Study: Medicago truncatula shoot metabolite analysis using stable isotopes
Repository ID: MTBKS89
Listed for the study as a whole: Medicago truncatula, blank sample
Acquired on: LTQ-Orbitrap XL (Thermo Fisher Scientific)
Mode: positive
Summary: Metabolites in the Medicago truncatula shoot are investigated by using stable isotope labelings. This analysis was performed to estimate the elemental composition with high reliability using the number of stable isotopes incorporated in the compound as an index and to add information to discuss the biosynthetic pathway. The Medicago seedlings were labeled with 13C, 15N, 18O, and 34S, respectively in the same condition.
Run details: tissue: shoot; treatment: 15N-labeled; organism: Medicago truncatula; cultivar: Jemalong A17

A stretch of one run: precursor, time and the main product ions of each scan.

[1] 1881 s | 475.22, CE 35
-----
287.10 999
417.20 721
343.16 235
387.27 139
214.04 110
373.37 80
213.11 78
401.20 50
344.05 33
289.07 31
272.06 24
-----

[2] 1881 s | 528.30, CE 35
-----
306.92 999
403.14 663
493.23 378
289.13 263
420.62 199
385.04 181
510.91 155
283.10 155
437.10 143
163.03 117
324.80 105
510.19 105
204.91 91
492.56 83
402.53 69
361.04 68
455.11 65
379.12 63
509.34 62
363.10 59
271.00 54
288.46 50
496.31 42
361.99 41
217.21 39
343.17 38
187.05 38
259.23 37
-----

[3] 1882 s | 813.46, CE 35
-----
615.40 999
457.32 753
439.27 538
421.48 346
597.37 307
633.20 228
795.25 128
579.30 97
769.50 96
381.34 63
777.07 62
367.23 49
439.88 46
767.29 44
331.47 41
794.49 38
635.42 35
753.37 34
467.41 32
757.28 31
727.17 30
320.74 29
781.35 28
650.74 27
365.44 27
643.07 26
705.40 24
805.04 23
-----

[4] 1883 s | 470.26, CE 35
-----
362.82 999
249.01 284
327.02 275
303.93 231
230.87 173
345.14 150
303.17 137
362.03 120
247.87 49
363.86 42
309.30 38
283.19 26
285.12 22
328.26 20
-----

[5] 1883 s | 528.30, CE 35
-----
306.93 999
403.06 880
493.11 513
288.99 311
510.63 294
437.03 207
420.70 195
385.19 167
324.71 163
163.06 151
496.22 120
283.23 120
455.03 78
270.98 77
419.92 67
378.88 66
204.97 60
325.35 59
235.17 55
509.53 55
361.24 55
343.17 45
483.32 44
217.12 41
419.07 40
259.07 38
361.98 37
363.02 37
-----

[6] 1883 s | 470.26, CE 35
-----
363.84 999
362.84 626
304.01 342
249.03 295
304.95 259
230.98 246
328.07 239
250.07 174
346.15 153
232.13 146
453.42 144
327.08 143
345.13 128
310.21 89
425.24 77
303.20 74
427.26 73
398.11 63
452.63 63
309.31 60
248.11 52
283.26 34
381.40 32
403.16 31
407.33 28
201.15 28
213.59 27
337.42 27
-----

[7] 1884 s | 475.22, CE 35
-----
287.10 999
417.31 724
343.16 252
387.25 165
214.09 101
373.37 85
213.08 84
401.31 68
289.27 41
354.27 38
344.03 35
272.07 35
333.40 28
457.49 26
367.33 26
195.90 23
352.99 21
271.01 20
-----

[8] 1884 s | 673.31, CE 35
-----
655.58 999
654.96 927
641.21 481
447.24 439
465.21 239
518.63 239
611.00 220
629.53 216
660.75 209
474.61 189
588.68 183
628.83 171
493.47 169
486.67 168
456.79 156
501.07 152
575.44 149
385.08 147
389.10 142
253.30 142
407.43 140
424.58 127
570.62 126
460.17 109
637.55 108
656.57 106
351.24 101
429.24 93
-----

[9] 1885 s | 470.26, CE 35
-----
362.83 999
327.09 283
248.97 275
304.03 229
345.00 227
231.07 225
303.37 200
362.22 188
309.17 67
248.18 62
283.14 47
451.18 45
452.11 41
282.09 36
425.19 35
397.23 33
363.92 30
381.94 25
285.26 22
213.18 20
-----

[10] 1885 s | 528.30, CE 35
-----
307.06 999
403.29 620
493.22 471
289.02 346
510.51 324
385.05 181
402.68 173
162.98 156
496.15 119
454.92 118
437.35 115
283.15 102
420.16 91
361.10 84
204.97 74
509.53 68
483.81 67
420.82 66
343.14 62
207.21 62
187.05 48
324.69 48
498.33 48
436.68 47
465.00 46
379.04 45
270.95 45
484.93 45
-----

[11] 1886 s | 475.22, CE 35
-----
287.10 999
417.29 713
343.18 223
387.20 167
333.30 139
214.10 129
213.09 97
373.25 88
457.20 70
401.19 65
354.30 46
289.12 44
344.06 39
431.32 38
429.16 31
241.18 27
271.08 27
272.18 24
439.48 22
196.12 22
353.07 20
-----

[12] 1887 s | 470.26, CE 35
-----
362.80 999
345.01 517
303.98 341
249.00 325
327.18 294
303.27 205
231.14 200
248.17 66
451.22 63
309.17 59
205.07 57
396.85 56
452.26 46
378.92 43
381.99 43
283.30 40
425.17 37
199.14 35
450.32 35
230.47 32
181.19 29
285.24 29
213.09 28
321.20 26
304.99 25
434.90 24
338.13 24
282.04 23
-----

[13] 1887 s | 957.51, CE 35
-----
613.48 999
810.81 775
939.22 664
913.46 468
921.38 431
709.48 369
645.40 330
880.65 324
811.48 315
455.44 279
809.72 245
792.38 227
409.36 225
646.17 215
796.76 206
286.84 199
641.23 197
719.84 189
309.09 174
487.88 163
745.22 156
894.11 155
743.36 150
541.29 149
909.91 148
483.62 143
747.48 140
521.29 139
-----

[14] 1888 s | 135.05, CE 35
-----
88.94 999
117.01 145
88.09 136
107.07 61
93.01 30
-----

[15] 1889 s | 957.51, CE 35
-----
852.48 999
910.48 905
864.35 799
620.44 699
645.48 675
456.35 602
303.10 562
812.19 558
908.53 539
873.33 496
708.56 488
538.16 476
759.40 469
710.35 463
811.21 455
632.20 439
921.58 425
689.42 347
824.26 315
685.32 297
797.58 291
452.89 260
925.31 253
914.51 251
826.10 230
602.60 210
687.24 201
837.78 197
-----

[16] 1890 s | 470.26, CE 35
-----
362.71 999
345.04 973
303.96 565
327.06 410
249.08 391
231.07 300
303.18 276
248.15 117
204.90 102
379.05 88
309.28 85
396.86 74
283.26 63
285.06 55
320.95 45
382.02 44
282.16 42
199.16 39
452.61 35
201.11 34
181.17 31
451.61 31
212.99 30
143.11 28
159.94 26
338.16 25
346.13 24
247.22 24
-----

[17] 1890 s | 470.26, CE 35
-----
346.17 999
363.85 915
304.03 572
345.21 553
362.88 514
328.15 479
304.97 448
249.01 447
249.99 360
327.03 299
231.09 257
453.34 203
248.07 176
303.18 156
232.13 145
310.19 141
205.85 112
284.26 96
427.48 88
204.92 82
380.10 69
283.20 69
424.88 65
322.02 61
309.17 55
282.16 54
397.96 54
201.17 50
-----

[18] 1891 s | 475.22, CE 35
-----
287.10 999
417.22 578
343.17 253
387.32 129
214.06 126
373.27 100
213.11 69
401.16 34
344.21 30
-----

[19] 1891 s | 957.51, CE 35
-----
812.09 999
940.17 833
614.33 628
671.42 518
530.34 504
649.85 473
814.32 401
647.29 390
456.34 378
437.57 378
850.78 370
613.30 340
457.28 335
929.20 297
837.37 291
379.48 286
835.21 267
313.50 247
760.70 230
797.04 224
631.05 206
872.93 188
438.18 183
430.24 182
911.55 181
304.20 159
548.93 152
728.86 141
-----

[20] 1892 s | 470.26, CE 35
-----
345.09 999
362.92 891
304.00 506
249.09 407
303.28 354
327.17 347
230.98 328
362.29 172
248.12 133
204.85 121
309.24 115
396.89 86
326.56 74
321.06 65
379.09 58
285.20 57
283.24 56
282.20 52
201.21 52
346.16 49
382.24 47
212.99 45
199.18 40
143.08 40
304.87 34
247.14 32
181.06 30
452.49 27
-----

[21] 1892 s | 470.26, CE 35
-----
346.18 999
364.04 923
304.23 723
328.11 610
305.03 562
248.87 559
345.04 515
250.10 421
230.89 405
362.73 321
363.40 318
303.40 278
327.17 226
232.07 217
453.59 135
397.90 127
310.26 118
283.32 114
205.91 105
204.70 93
284.25 89
321.13 81
322.18 80
247.38 79
379.96 60
282.19 57
427.69 53
452.75 52
-----

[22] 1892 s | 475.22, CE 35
-----
287.10 999
417.21 593
343.11 258
387.24 138
214.10 109
373.29 103
213.11 71
344.03 36
401.24 31
-----

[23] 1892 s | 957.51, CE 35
-----
811.08 999
631.05 722
717.94 589
613.03 559
911.19 494
523.17 473
930.98 432
437.43 396
645.04 342
871.47 317
909.71 314
595.31 312
938.34 293
289.00 286
912.24 267
897.79 224
692.21 220
563.77 185
903.38 172
691.52 168
750.27 163
817.48 162
939.12 162
350.65 160
460.64 151
629.59 149
493.45 139
869.75 135
-----

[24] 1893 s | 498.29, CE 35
-----
303.99 999
310.17 532
303.37 398
292.09 318
410.17 313
248.04 291
309.14 186
249.14 139
286.00 136
237.08 111
481.25 109
219.04 92
396.40 85
395.18 84
335.01 76
294.98 61
231.00 57
367.16 54
199.64 52
366.29 51
425.27 51
229.79 50
159.92 49
401.22 47
314.34 44
205.04 42
344.94 42
480.60 40
-----

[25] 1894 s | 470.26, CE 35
-----
345.08 999
362.91 787
249.05 466
327.02 424
304.03 407
303.29 392
231.07 308
362.26 187
309.17 140
204.86 109
396.88 105
247.78 95
320.97 90
378.88 74
283.24 56
346.15 50
181.15 48
285.14 46
452.30 46
201.06 46
304.93 43
199.13 42
282.11 37
363.88 34
328.17 32
219.03 30
382.09 29
213.03 27
-----

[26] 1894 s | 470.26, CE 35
-----
346.12 999
363.85 953
328.19 631
362.84 577
304.11 531
249.05 477
304.92 476
345.23 457
249.99 361
303.30 305
231.13 265
232.07 246
327.15 222
310.22 157
248.30 138
397.91 103
143.03 88
379.91 88
205.88 85
204.85 83
396.91 72
321.16 70
382.71 61
338.94 56
284.11 52
435.93 51
282.19 50
145.02 48
-----

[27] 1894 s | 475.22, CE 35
-----
287.11 999
417.29 592
343.19 267
387.32 122
214.07 111
373.28 81
213.22 78
344.24 27
401.27 26
241.21 21
-----

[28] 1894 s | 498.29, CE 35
-----
303.82 999
310.19 399
292.10 268
410.16 220
247.84 217
249.01 87
309.34 86
237.06 84
219.08 81
286.06 71
345.18 52
159.96 49
285.39 47
231.19 40
367.26 40
295.07 40
200.14 32
294.43 31
142.06 30
481.05 28
366.50 27
396.18 27
216.06 25
322.05 24
334.97 23
236.32 23
363.08 21
144.16 21
-----

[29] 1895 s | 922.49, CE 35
-----
433.26 999
878.05 427
734.02 382
904.32 329
903.33 288
393.47 275
633.71 260
792.60 260
766.14 245
725.90 241
736.40 241
508.21 224
864.46 222
469.32 214
467.32 206
653.34 196
465.17 193
664.26 192
451.68 173
434.19 170
449.34 166
671.33 163
785.38 155
716.27 153
597.44 150
301.02 144
861.54 141
712.39 110
-----

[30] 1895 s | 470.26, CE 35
-----
345.00 999
362.90 791
303.89 463
249.11 419
327.09 398
230.96 333
303.23 303
362.28 125
204.85 122
248.25 107
309.24 95
397.08 84
379.11 71
321.07 57
199.17 53
282.02 46
452.64 45
201.16 43
346.01 43
338.11 41
363.99 41
181.18 41
283.21 38
285.17 37
304.86 35
212.93 28
143.10 27
382.10 26
-----

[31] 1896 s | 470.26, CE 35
-----
346.28 999
364.03 959
363.11 708
249.03 655
345.34 631
304.16 621
328.17 590
305.07 538
250.17 461
230.94 422
327.11 298
303.24 222
232.06 204
310.25 186
248.26 167
284.24 128
205.83 124
201.12 105
453.30 95
362.28 95
283.29 85
383.24 79
204.86 79
247.48 79
286.14 60
397.89 57
141.97 56
379.30 55
-----

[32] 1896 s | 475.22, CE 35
-----
287.19 999
417.23 577
343.23 249
214.03 120
387.28 120
373.32 85
213.16 73
401.23 34
344.07 29
241.22 21
-----

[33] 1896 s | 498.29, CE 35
-----
303.99 999
310.11 593
292.19 301
410.09 301
303.18 150
248.09 137
247.45 125
218.98 113
286.12 104
249.09 93
309.24 89
237.03 70
294.93 65
395.18 52
200.00 51
327.24 48
160.04 46
142.06 42
321.95 42
231.12 41
367.09 40
366.19 37
285.34 37
345.21 33
362.91 33
236.22 32
216.10 31
401.43 27
-----

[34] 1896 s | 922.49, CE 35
-----
790.10 999
433.22 753
662.74 494
904.47 448
885.29 404
903.76 384
853.26 332
878.35 314
876.26 310
712.37 268
887.49 251
717.68 246
869.66 236
473.54 235
416.10 230
886.52 205
659.00 203
860.61 199
381.31 185
766.10 180
675.98 179
450.19 179
682.06 146
547.30 140
748.50 139
723.63 137
497.64 137
320.01 130
-----

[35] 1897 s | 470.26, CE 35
-----
345.03 999
362.93 811
304.00 443
249.06 435
326.99 385
303.24 313
231.05 312
362.30 163
309.17 106
205.09 105
248.27 93
247.47 60
320.93 59
378.80 55
282.05 53
283.27 50
397.15 50
201.07 49
363.84 44
382.01 43
285.22 34
452.83 34
199.11 30
213.12 30
396.47 30
181.09 30
305.04 28
219.09 26
-----

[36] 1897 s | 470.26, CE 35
-----
346.15 999
363.91 810
304.94 467
303.98 421
249.16 388
328.19 363
345.06 352
363.03 299
231.07 263
327.22 193
250.13 181
248.35 178
232.06 151
310.25 127
303.13 118
362.21 98
309.36 77
283.37 76
206.02 61
322.01 58
284.33 55
383.06 54
397.01 53
282.33 52
204.90 50
398.04 50
201.18 49
379.20 45
-----

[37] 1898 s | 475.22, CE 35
-----
287.11 999
417.30 582
343.18 262
387.19 146
214.07 122
373.35 87
213.12 75
344.10 34
401.30 31
241.24 22
-----

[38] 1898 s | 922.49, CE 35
-----
904.26 999
671.93 727
790.32 706
890.50 666
598.27 509
433.23 446
614.71 422
824.93 359
712.32 254
878.67 250
558.27 239
777.54 236
791.60 229
736.50 226
795.81 211
383.31 185
819.11 184
573.46 167
859.71 157
434.49 155
433.88 146
722.46 139
599.66 129
451.40 126
910.67 121
680.46 113
688.43 103
511.51 57
-----

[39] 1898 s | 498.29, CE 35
-----
303.94 999
310.09 671
292.12 370
303.31 337
410.20 318
248.05 209
236.86 147
249.18 126
285.63 105
286.27 99
309.15 88
247.38 87
367.06 84
160.01 77
396.28 77
219.10 65
295.04 64
231.14 60
366.19 57
230.09 46
313.50 43
200.06 41
322.01 40
294.25 40
394.76 40
321.10 38
479.48 38
481.12 38
-----

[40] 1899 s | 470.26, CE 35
-----
345.08 999
362.90 729
304.04 467
249.00 458
327.08 381
231.00 360
303.36 333
362.22 221
309.24 116
247.99 97
205.07 87
396.93 77
378.63 65
320.98 64
283.22 52
304.95 52
201.06 52
199.12 51
285.06 49
282.09 47
382.16 42
213.14 42
452.52 40
346.17 40
142.96 39
181.13 36
247.24 32
363.80 30
-----

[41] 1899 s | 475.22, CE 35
-----
287.17 999
417.21 598
343.20 253
387.22 130
214.13 119
213.24 96
373.39 84
401.18 36
344.19 30
241.20 21
-----

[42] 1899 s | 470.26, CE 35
-----
346.18 999
363.93 780
303.74 706
304.94 704
362.97 687
249.02 605
345.22 494
328.13 447
231.04 444
249.96 369
327.16 237
310.25 207
232.04 191
247.99 144
283.29 129
285.27 89
309.06 87
284.27 80
321.46 80
205.21 80
379.96 79
213.05 69
398.04 64
453.87 62
206.00 62
427.35 61
171.05 60
159.91 59
-----

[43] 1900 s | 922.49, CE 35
-----
433.47 999
904.18 899
895.98 434
613.40 377
671.49 370
762.87 329
689.34 312
878.49 288
678.18 254
760.53 245
836.60 228
754.02 228
763.72 225
845.55 203
614.49 191
795.29 190
791.00 180
833.77 160
685.57 158
800.98 142
739.35 136
860.12 135
861.64 128
788.67 124
906.04 124
893.52 119
770.25 113
544.35 111
-----

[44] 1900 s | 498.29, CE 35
-----
303.86 999
310.14 458
410.12 309
292.16 278
303.06 228
247.90 198
309.16 144
396.35 125
219.06 111
285.93 107
314.31 105
480.41 100
237.00 94
200.05 75
231.09 75
409.38 68
322.11 63
294.82 61
367.08 56
248.95 54
395.25 51
366.16 50
365.18 47
142.09 41
362.85 41
479.73 37
229.95 36
345.04 31
-----

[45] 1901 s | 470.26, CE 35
-----
345.05 999
362.89 823
303.95 536
327.01 410
249.00 378
231.12 308
303.14 292
362.14 126
248.08 106
205.03 105
396.95 98
309.25 81
379.03 79
283.23 53
321.03 49
213.05 48
201.13 41
304.99 40
199.12 39
452.56 39
143.06 38
381.87 38
338.18 36
346.06 36
282.15 35
285.21 34
364.01 31
247.07 29
-----

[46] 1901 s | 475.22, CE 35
-----
287.14 999
417.23 609
343.17 253
387.26 139
214.05 122
373.35 94
213.10 77
344.13 35
401.30 27
-----

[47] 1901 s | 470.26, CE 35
-----
346.06 999
363.76 978
304.88 548
248.99 508
328.15 479
345.05 470
231.02 380
304.15 355
303.53 278
250.10 251
362.88 236
327.09 224
453.30 213
232.12 182
310.31 162
204.89 123
247.80 115
362.27 93
321.98 87
379.86 75
309.35 74
397.90 74
339.25 72
427.35 72
284.15 69
283.16 68
383.14 67
205.89 64
-----

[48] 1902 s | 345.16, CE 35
-----
327.08 999
309.16 440
223.20 120
283.24 115
205.14 109
125.15 75
241.22 70
291.27 66
181.23 36
187.15 32
163.20 32
299.28 30
169.26 25
282.32 20
-----

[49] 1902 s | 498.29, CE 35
-----
303.99 999
310.21 828
309.25 540
292.06 411
410.25 386
249.01 337
396.35 292
480.52 193
314.28 181
247.79 177
409.49 173
303.21 167
366.32 147
313.27 141
479.92 141
453.15 132
218.35 116
286.05 113
335.14 104
380.04 102
454.16 102
435.36 98
327.10 96
425.39 95
321.13 92
236.87 90
367.09 88
395.30 87
-----

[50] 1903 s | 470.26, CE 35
-----
362.79 999
345.04 942
303.97 443
327.03 404
249.03 380
230.95 319
303.23 305
248.26 105
204.95 104
309.18 102
396.95 80
378.94 77
320.90 64
283.10 53
201.20 43
285.18 43
143.10 42
199.09 42
452.37 40
382.20 35
282.08 33
346.01 33
213.05 33
304.87 28
363.85 27
451.33 26
247.25 24
434.74 21
-----

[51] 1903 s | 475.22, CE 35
-----
287.12 999
417.18 604
343.17 249
387.24 123
214.10 118
373.35 83
213.04 61
344.14 41
401.26 33
241.26 21
-----
